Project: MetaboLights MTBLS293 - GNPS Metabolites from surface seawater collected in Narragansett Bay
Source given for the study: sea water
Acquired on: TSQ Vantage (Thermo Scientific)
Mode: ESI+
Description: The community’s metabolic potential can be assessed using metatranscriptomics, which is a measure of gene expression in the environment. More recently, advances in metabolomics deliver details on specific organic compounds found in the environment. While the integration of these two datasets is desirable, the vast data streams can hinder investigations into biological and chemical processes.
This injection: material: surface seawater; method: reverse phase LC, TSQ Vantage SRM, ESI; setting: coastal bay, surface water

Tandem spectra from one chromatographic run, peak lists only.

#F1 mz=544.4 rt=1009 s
     peak_mz        Abund
-------------------------
       263.2            4
       309.2            3
       339.9            3
       355.2            3
       379.1            6
       425.3            4
       469.2            2
       471.4            5
       480.8            7
       498.9            4
       509.1           21
       511.6            4
       525.7            3
       526.6           27
       527.2          100
       535.2           13

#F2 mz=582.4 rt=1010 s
     peak_mz        Abund
-------------------------
       233.2           12
       288.2            4
       349.1           21
       421.5           61
       443.9           53
       500.4            7
       521.9           42
       522.4           37
       535.3           22
       535.8           26
       536.6           14
       541.1            4
       546.8           12
       564.1          100
       570.5           11

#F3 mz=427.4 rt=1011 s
     peak_mz        Abund
-------------------------
       129.0           25
       142.2            3
       219.0            6
       225.4            3
       250.9            7
       251.5            5
       260.5            5
       263.9            4
       269.0          100
       276.0            4
       286.7           11
       287.2           44
       308.8            3
       314.7            3
       350.1           12
       355.3            4
       367.3            9
       381.1            4
       385.3            4
       387.8            4
       391.2           11
       392.8            2
       398.9            3
       409.0           25
       410.0            4

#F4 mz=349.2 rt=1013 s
     peak_mz        Abund
-------------------------
       112.7            6
       131.2            5
       147.0           12
       148.9            5
       159.1           11
       173.0            5
       181.1            8
       189.1            4
       195.2            5
       199.5            9
       204.9            4
       235.5            9
       243.1           18
       245.2            5
       271.1            7
       285.4            9
       287.4            5
       291.0            5
       295.2            7
       297.1            7
       303.1           10
       307.2            8
       313.0           57
       313.7            4
       327.7            6
       330.3            4
       331.1          100
       333.3            5

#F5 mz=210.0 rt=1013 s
     peak_mz        Abund
-------------------------
        97.2            5
       114.3            5
       127.0           84
       128.2           12
       132.3            6
       150.1           11
       150.7            9
       153.3            6
       154.4           19
       162.3            8
       164.2            8
       165.0           17
       167.1            7
       168.0           17
       168.9           98
       173.8           10
       175.2            8
       178.7            8
       182.0            3
       184.8            5
       186.8           18
       189.1           10
       191.2           22
       192.3            9
       193.0           17
       194.1           32
       198.2            9
       210.1          100

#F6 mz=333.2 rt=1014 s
     peak_mz        Abund
-------------------------
       109.0           19
       115.1            2
       119.3            5
       127.0            3
       133.0            5
       134.9           11
       151.1           12
       159.3            5
       160.9            9
       163.0           26
       177.2            3
       179.1            7
       183.3            3
       185.1            4
       197.0            3
       205.0            5
       243.1            2
       251.3            4
       257.4            3
       259.2            4
       274.2            2
       275.9            3
       287.0           10
       297.2           21
       303.2            3
       304.1            4
       315.2          100
       333.3            6

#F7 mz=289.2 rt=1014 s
     peak_mz        Abund
-------------------------
       109.0            9
       145.0           16
       147.1            7
       151.1            5
       161.2            8
       166.1            9
       171.2           13
       173.1            7
       181.0            7
       185.0            6
       189.0           14
       203.1            6
       211.2            8
       215.3            7
       223.3            9
       225.1            7
       229.1           52
       230.2            7
       231.2           39
       233.2           14
       243.1           20
       247.3            8
       261.9           19
       265.9            7
       271.1          100
       272.1            7
       274.2           18
       289.0           19

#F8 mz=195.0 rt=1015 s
     peak_mz        Abund
-------------------------
        57.9            5
        89.0            3
       133.1            2
       135.0           16
       138.0            6
       149.1            4
       153.0            4
       153.8          100
       159.0            2
       163.1            2
       166.0            3
       177.0           10
       195.1           11

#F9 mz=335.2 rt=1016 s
     peak_mz        Abund
-------------------------
       122.9            6
       145.0            3
       149.1           16
       157.1            3
       164.1            4
       179.2            5
       181.2            5
       187.1            8
       200.8            3
       203.2            4
       207.0            3
       212.9            8
       215.2            6
       219.1           15
       223.0           14
       225.1            3
       232.8            6
       237.2            5
       239.2            4
       240.1            3
       240.9            3
       261.1            7
       271.1            3
       274.9            5
       277.3            3
       281.2           24
       299.2          100
       317.2           78

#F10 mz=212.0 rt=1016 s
     peak_mz        Abund
-------------------------
        98.0            5
       107.1           10
       117.2            5
       119.0            5
       120.1           12
       130.1            6
       131.2            3
       138.0            3
       141.0            3
       152.2            3
       153.0            4
       154.0           10
       156.0            3
       169.1           11
       170.0           45
       170.8           26
       175.5            4
       176.2            4
       178.1            8
       180.2            3
       181.1            3
       183.1            7
       191.1            8
       193.2           11
       194.2           29
       195.1           31
       197.0            7
       212.0          100

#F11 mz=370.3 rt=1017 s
     peak_mz        Abund
-------------------------
       183.5            7
       199.3            3
       201.2           19
       203.2            6
       211.2            4
       219.4            4
       222.9            3
       253.2            6
       259.1            4
       263.2           18
       265.1            4
       275.2            6
       281.3           28
       287.3            6
       299.3          100
       306.7            3
       317.1           38
       321.2           11
       324.2            6
       325.1           15
       328.0           12
       328.6            7
       335.1           51
       342.7            3
       343.2            4
       352.2           15
       353.1            9
       361.2            3

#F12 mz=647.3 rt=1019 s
     peak_mz        Abund
-------------------------
       221.0            3
       239.2            5
       323.3            7
       426.9            3
       449.0            4
       477.2            2
       499.5            3
       533.7            4
       589.2          100
       590.0           10
       601.1            9
       608.1            2
       611.9            3
       628.8           13

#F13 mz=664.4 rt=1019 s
     peak_mz        Abund
-------------------------
       214.2            6
       231.2            4
       269.6            5
       324.5            5
       341.2            5
       391.3           12
       432.1            5
       467.1           10
       468.2           37
       475.1           15
       531.1           21
       540.9           19
       618.7           15
       629.3            9
       630.2          100
       646.4           15
       647.4           34
       648.2           32

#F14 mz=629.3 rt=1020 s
     peak_mz        Abund
-------------------------
       181.4            9
       187.4            9
       213.1           25
       223.3           16
       231.1           17
       237.1            8
       241.2           16
       247.2           10
       273.0           13
       275.2           10
       287.2           11
       305.2           70
       315.4            9
       321.1           23
       323.4           19
       339.2           22
       347.3            8
       375.2           22
       381.5            8
       395.3           18
       413.3           31
       421.1            8
       431.4           19
       449.3          100
       467.3           39
       494.9            9
       508.2            8
       611.2           28

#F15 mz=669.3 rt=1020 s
     peak_mz        Abund
-------------------------
       347.1            3
       365.1            5
       421.2            3
       507.3          100
       508.3           11

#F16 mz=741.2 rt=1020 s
     peak_mz        Abund
-------------------------
       437.1           40
       455.1          100
       474.7            9
       568.8            3
       659.4           10
       672.7           16
       682.5            6
       705.8           13
       712.6           19
       713.8           17

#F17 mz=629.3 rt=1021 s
     peak_mz        Abund
-------------------------
       197.2           22
       207.2           20
       214.1           30
       224.9           16
       231.3           25
       232.0           19
       236.2           17
       244.2           22
       249.5           26
       278.2           20
       303.2           22
       304.2           22
       305.3           29
       306.3           43
       311.1           21
       322.1           23
       348.4           17
       358.1           22
       389.6           20
       413.3           25
       414.3           35
       432.2           52
       448.6           74
       449.1           55
       450.2          100
       468.2           26
       589.0           22
       612.3           22

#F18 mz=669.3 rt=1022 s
     peak_mz        Abund
-------------------------
       365.1            6
       421.3            5
       507.3          100
       508.3           35

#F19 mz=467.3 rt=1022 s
     peak_mz        Abund
-------------------------
       145.0           27
       157.1            8
       171.1           21
       183.0           21
       185.1           13
       189.1           13
       197.1            8
       207.0            8
       211.3           16
       213.3           70
       225.1           12
       231.2           12
       237.1            9
       249.1           12
       257.1            7
       261.3            8
       267.3           14
       279.4            7
       285.0            8
       305.2          100
       309.2            7
       315.3            8
       357.3            8
       375.1           12
       391.1            9
       413.3           27
       431.4           12
       449.1           43

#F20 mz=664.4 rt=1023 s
     peak_mz        Abund
-------------------------
       232.2            3
       323.4            2
       324.1            4
       325.1            4
       343.2          100
       427.5            3
       447.0            4
       456.9            4
       468.1            3
       469.2           10
       504.3           11
       585.4           73
       602.2            2
       629.9           10
       631.1           16
       643.3            6
       645.8            5
       648.2            8
       648.9           17

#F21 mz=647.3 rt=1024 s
     peak_mz        Abund
-------------------------
       203.0           29
       263.4           32
       301.6            6
       347.1           22
       349.1            4
       357.4           31
       371.3            4
       395.2           17
       448.1            6
       463.7           11
       552.9            5
       557.2           31
       561.5           25
       590.5           14
       611.2           22
       618.9          100
       631.3           96

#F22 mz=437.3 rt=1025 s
     peak_mz        Abund
-------------------------
       255.4            6
       273.2          100
       379.1            3
       391.1           20
       392.2           21
       401.2            3
       402.0            3
       419.1           29

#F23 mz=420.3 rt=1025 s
     peak_mz        Abund
-------------------------
       170.8            2
       233.2            4
       252.2            3
       267.1            4
       268.1            2
       269.1            4
       284.1            3
       299.0            3
       302.1            7
       307.2            3
       324.4           20
       324.9           10
       325.6            4
       329.3            2
       339.5            2
       342.2           13
       343.1            5
       357.3            3
       360.2           37
       363.0            6
       366.1           12
       378.9            6
       384.3           19
       385.1            6
       392.2           19
       402.1          100
       403.3            7
       410.6            3

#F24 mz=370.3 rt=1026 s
     peak_mz        Abund
-------------------------
       111.0           12
       128.8           28
       146.8           33
       175.2            6
       187.2           11
       188.2            8
       189.3            5
       197.8            9
       200.1            7
       201.8            8
       203.3           12
       210.1            6
       220.2            5
       240.2            8
       241.0           22
       254.1           12
       259.0           70
       264.1           10
       281.3            8
       282.1           36
       299.3           29
       300.3          100
       317.3           11
       318.2           66
       326.2           19
       330.2            7
       336.1           35
       353.1           46

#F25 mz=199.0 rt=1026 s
     peak_mz        Abund
-------------------------
        66.9            8
        68.9           32
        71.9           10
        79.0           11
        80.9           29
        82.0            8
        82.9           57
        86.0           10
        93.0           23
        95.0           30
        95.9            6
        96.9           57
        98.0            7
       100.0           17
       107.0           30
       109.1            8
       111.0           16
       114.1           14
       120.9           23
       125.1           15
       128.1           14
       135.0            9
       138.9            7
       157.9           66
       163.1           15
       180.1            8
       181.1           23
       199.1          100

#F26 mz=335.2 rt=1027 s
     peak_mz        Abund
-------------------------
       148.8            4
       179.0            2
       188.1            4
       189.1            4
       200.0            5
       202.1            6
       211.0            8
       213.2            2
       218.1            3
       226.0            4
       227.4            4
       246.9            3
       248.1            4
       254.9            4
       261.6            5
       264.2           12
       281.0            3
       282.1           23
       290.4            8
       300.4           70
       307.9            3
       318.1          100
       318.8            2

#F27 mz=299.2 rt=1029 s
     peak_mz        Abund
-------------------------
       101.0            7
       117.1            3
       131.1            4
       143.1            7
       153.0            5
       169.2            4
       171.3           12
       185.2            9
       186.9            5
       197.2            7
       199.1          100
       203.2            5
       205.1            8
       207.1            5
       211.3            7
       213.2            5
       229.1            3
       235.1            4
       237.2            3
       239.2           10
       243.1            9
       253.2           25
       255.0            4
       257.0           12
       263.2           39
       271.3           10
       281.2           90
       299.3           10

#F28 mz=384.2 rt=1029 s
     peak_mz        Abund
-------------------------
       123.2           24
       136.9           15
       143.2           13
       173.3           11
       203.0           10
       213.0           10
       217.2           28
       231.0           17
       232.7           20
       251.2           78
       267.3           31
       277.1           22
       295.4           12
       303.0           10
       312.8           44
       313.3           32
       317.3           55
       324.1           42
       331.3           51
       338.3          100
       338.9           32
       342.2           11
       349.2           57
       364.0           11
       366.1           21
       367.1           50
       372.8           12
       384.4           12

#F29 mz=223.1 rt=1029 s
     peak_mz        Abund
-------------------------
        80.8            3
        98.1            5
       108.9            2
       137.0            2
       149.1           41
       153.3            3
       159.3            7
       163.1           10
       164.0            2
       176.9          100
       179.1            2
       181.2            6
       182.0            3
       187.1            5
       194.5            4
       195.0            8
       204.4            3
       205.0           60
       223.0            8

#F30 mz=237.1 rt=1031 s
     peak_mz        Abund
-------------------------
        80.8            5
       100.3            4
       103.0            4
       117.0            5
       121.2            5
       123.3            2
       137.0            4
       141.0            4
       149.1            3
       159.2            6
       163.2            5
       166.1            7
       167.0           12
       168.9            8
       177.2           20
       178.0            3
       179.1            4
       180.2           10
       181.2           11
       191.1           11
       195.1           43
       195.8           19
       198.9            5
       201.3           13
       209.2            7
       216.0           12
       219.0          100
       237.0           33

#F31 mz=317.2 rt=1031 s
     peak_mz        Abund
-------------------------
       143.3            3
       153.3            4
       164.9            3
       174.1            4
       185.1            6
       186.1            5
       187.2            3
       188.2           26
       189.3            3
       202.0            4
       203.2            4
       203.9            9
       206.2            6
       222.1            4
       224.2            4
       235.9            4
       248.1            4
       254.1            9
       258.0           11
       264.3            9
       272.8            3
       276.3            4
       276.8            6
       282.2           18
       297.0            5
       300.2          100
       301.3            4
       309.2           13

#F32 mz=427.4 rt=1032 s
     peak_mz        Abund
-------------------------
       129.0           26
       146.8            3
       248.8            3
       251.1            3
       268.4            8
       269.0          100
       287.1           40
       291.1            3
       307.3            3
       315.1            6
       353.4            7
       381.0            3
       384.9            4
       391.2            4
       409.3           11
       410.2           15
       418.2            6

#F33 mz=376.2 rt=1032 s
     peak_mz        Abund
-------------------------
       117.0            5
       155.1            4
       160.2            5
       169.2            4
       203.1            5
       246.4            8
       249.0            8
       253.5            3
       258.1            3
       263.2            4
       276.2            9
       281.2           13
       295.0            5
       298.3           20
       299.0           20
       300.3            7
       316.2           64
       317.1           14
       318.3            5
       320.7           11
       331.1           11
       334.8            5
       340.4            5
       341.2            4
       352.6            4
       357.2           36
       358.1          100
       358.9            3

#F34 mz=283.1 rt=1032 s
     peak_mz        Abund
-------------------------
        85.0            8
        95.1            7
       109.0            4
       111.1            4
       121.2            9
       124.9            7
       134.0           23
       135.1            7
       139.1           79
       141.1           25
       149.0           13
       165.1            5
       177.2            9
       181.0            4
       183.0            4
       186.2            5
       195.0            6
       199.2            4
       201.3            4
       205.1           31
       211.2           21
       223.1          100
       236.5            5
       237.2           13
       241.0            5
       247.2           14
       265.1           35
       283.2           22

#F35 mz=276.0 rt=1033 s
     peak_mz        Abund
-------------------------
        92.9            2
       112.9            3
       131.0            4
       194.3            3
       197.2            4
       215.0           11
       229.3            2
       234.8          100
       246.1            3
       255.1           12
       257.2            5
       258.2           17
       259.1            7
       276.0           11

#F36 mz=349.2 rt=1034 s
     peak_mz        Abund
-------------------------
       119.2            2
       131.2            2
       149.1            2
       189.1            5
       193.0            3
       205.2            3
       217.1            3
       223.2            3
       232.9            2
       235.2            2
       249.1            3
       266.1            3
       277.4            6
       289.1           16
       291.1            3
       295.2            6
       303.1            2
       313.3           23
       331.1          100

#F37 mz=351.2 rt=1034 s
     peak_mz        Abund
-------------------------
       165.1            8
       179.1            6
       181.1            6
       197.2            7
       201.2           13
       203.2            5
       207.1            4
       213.0            5
       219.3            6
       231.1            5
       241.4            6
       254.2            6
       255.3            5
       264.9            5
       269.2            9
       275.6            5
       277.3           19
       279.0           13
       282.9            4
       297.1           17
       301.1            5
       305.1           10
       306.1           17
       307.1            5
       315.1           46
       319.8            5
       333.1          100
       351.4            8

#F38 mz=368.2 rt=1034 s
     peak_mz        Abund
-------------------------
       117.8           19
       171.2           15
       185.0           25
       195.1           20
       199.9           20
       209.0           13
       212.0           13
       221.2           18
       245.1           18
       251.3           23
       270.1           12
       279.3           20
       287.2           16
       290.3           10
       297.2           32
       305.2           22
       315.1           70
       323.2          100
       326.8           40
       327.4           25
       331.0           18
       332.1           11
       333.3           49
       349.3           37
       350.2          100
       351.2           22
       359.1           13
       368.2           11

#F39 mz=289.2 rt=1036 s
     peak_mz        Abund
-------------------------
       109.0           11
       145.0           12
       147.2            9
       161.2           18
       163.0           16
       171.3           12
       173.3           18
       179.2            9
       184.9            8
       187.2            7
       189.2           10
       190.1            9
       191.0           26
       194.8            7
       205.1           10
       220.9           12
       229.1           29
       231.1           39
       243.4           16
       245.3           13
       247.9           26
       253.1           25
       260.9            9
       268.0           11
       271.1          100
       272.0           22
       279.8           11
       289.2           38

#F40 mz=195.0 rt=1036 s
     peak_mz        Abund
-------------------------
        58.0            5
        89.0            8
       133.0            7
       135.0           19
       138.1           11
       151.1            2
       153.0            8
       153.9          100
       162.9            4
       176.1            5
       177.2           23
       195.0            6

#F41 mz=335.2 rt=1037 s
     peak_mz        Abund
-------------------------
       109.2            2
       128.9            3
       133.1            5
       149.2            4
       171.0            2
       173.2            5
       187.3            6
       189.2            7
       197.1            2
       204.8            5
       205.3            3
       211.2            2
       233.3            7
       253.1            5
       261.1            4
       263.0            3
       267.1            2
       271.3            2
       279.1            3
       281.2           12
       289.2            9
       290.3            3
       291.2            2
       299.2           43
       317.1          100
       317.8            2
       335.4            4

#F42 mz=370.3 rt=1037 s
     peak_mz        Abund
-------------------------
       131.1            7
       152.3            9
       173.1           18
       175.1            6
       183.1           11
       185.3            9
       187.1           21
       189.1            7
       194.2           12
       201.2           35
       219.1           17
       239.0           15
       246.3            7
       253.3            8
       259.1           15
       263.2           39
       268.2           16
       271.2            7
       281.2           24
       299.2          100
       307.0            9
       317.2           74
       324.1            8
       325.4           13
       329.1           13
       334.7           25
       335.3           18
       352.2           14

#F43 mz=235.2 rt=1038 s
     peak_mz        Abund
-------------------------
       101.0            4
       105.1            2
       106.9            2
       123.1            3
       128.9            3
       134.7            3
       144.7            2
       151.1            2
       152.9            4
       157.1            8
       159.0            3
       162.2            4
       173.2            7
       175.2           10
       177.1            8
       179.0           85
       185.0            3
       189.1           11
       191.4            6
       192.8            6
       193.5           20
       194.1           34
       199.1           13
       207.3            7
       211.7            4
       217.0          100
       218.1            6
       235.1           16

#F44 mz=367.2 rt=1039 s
     peak_mz        Abund
-------------------------
       151.0            5
       169.0            4
       177.2            7
       183.2            2
       212.1            3
       213.2            6
       218.3            3
       231.2            2
       241.2            4
       248.4            3
       267.2            6
       268.4            2
       271.3            3
       275.1            6
       277.2            5
       284.1            3
       286.1            5
       293.2            7
       295.1            9
       299.5            3
       307.0            8
       313.2           35
       321.3            3
       325.9            5
       331.2           94
       338.2            3
       349.1          100
       350.3            9

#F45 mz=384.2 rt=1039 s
     peak_mz        Abund
-------------------------
       155.7           17
       157.2           16
       160.8           11
       167.9           21
       169.2           15
       211.1           47
       212.3           11
       246.1           59
       251.0           12
       268.1           14
       289.0           13
       296.9           27
       311.1           38
       313.1           12
       314.1           84
       322.1           13
       323.0           16
       332.1           81
       339.2           56
       340.2           27
       341.0           82
       343.1           27
       344.9           14
       347.2           36
       348.8           21
       350.1           92
       366.6           58
       367.3          100

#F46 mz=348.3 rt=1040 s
     peak_mz        Abund
-------------------------
       107.0            6
       118.2            8
       136.1           16
       152.8           24
       155.0            4
       166.9           20
       172.3           11
       177.9           10
       183.1            5
       194.3            8
       201.1            6
       237.1           31
       240.2           12
       243.2            5
       259.9           15
       264.3           13
       274.2            6
       291.8           16
       294.2           11
       303.4           38
       307.2           84
       312.2           42
       327.3           14
       328.4           24
       330.1          100
       330.9           98
       331.4           51

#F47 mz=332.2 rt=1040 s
     peak_mz        Abund
-------------------------
       145.1            3
       174.3            2
       187.1            2
       200.1            7
       201.2            2
       203.9            5
       248.3            3
       250.4            3
       267.3            2
       286.5            2
       293.9            3
       296.2          100
       300.6            2
       314.2           79
       332.4           10

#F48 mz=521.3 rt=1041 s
     peak_mz        Abund
-------------------------
       387.3            3
       466.2            4
       467.3           13
       475.4            4
       483.9            7
       485.2           60
       503.1          100

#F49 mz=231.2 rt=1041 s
     peak_mz        Abund
-------------------------
        80.9            7
        99.1            3
       104.9            6
       126.9            6
       129.0            4
       143.2            4
       144.9          100
       146.9            3
       148.0            3
       149.1            3
       160.9           10
       167.2            4
       170.8            6
       172.3            3
       173.1            8
       174.4            2
       175.1           13
       185.2           17
       186.1           35
       187.0            3
       189.0           32
       189.8            4
       199.3           21
       210.9            9
       213.1           50
       213.7           10
       216.0            6
       231.3           33

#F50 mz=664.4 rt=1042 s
     peak_mz        Abund
-------------------------
       205.1            6
       213.5            9
       231.3           29
       305.3           10
       323.1          100
       425.4           26
       467.1            4
       484.8           19
       485.4            5
       518.7           19
       558.3            3
       590.9            3
       601.4            6
       604.6            5
       618.5            4
       628.1           29
       629.2            3
       646.0           12
       646.9           22

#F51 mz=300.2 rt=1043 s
     peak_mz        Abund
-------------------------
       141.1            4
       153.2            4
       174.0            3
       188.7            4
       193.1            3
       197.1            6
       230.1            3
       231.4            4
       239.2            4
       241.2            4
       242.9            5
       245.2            3
       247.3            8
       257.0            8
       258.5            8
       264.4            9
       265.2            4
       268.2           12
       271.3            4
       272.3           14
       278.8            8
       280.1            6
       281.2           87
       282.2           64
       283.1          100
       285.8            6
       291.3            4
       300.3           54
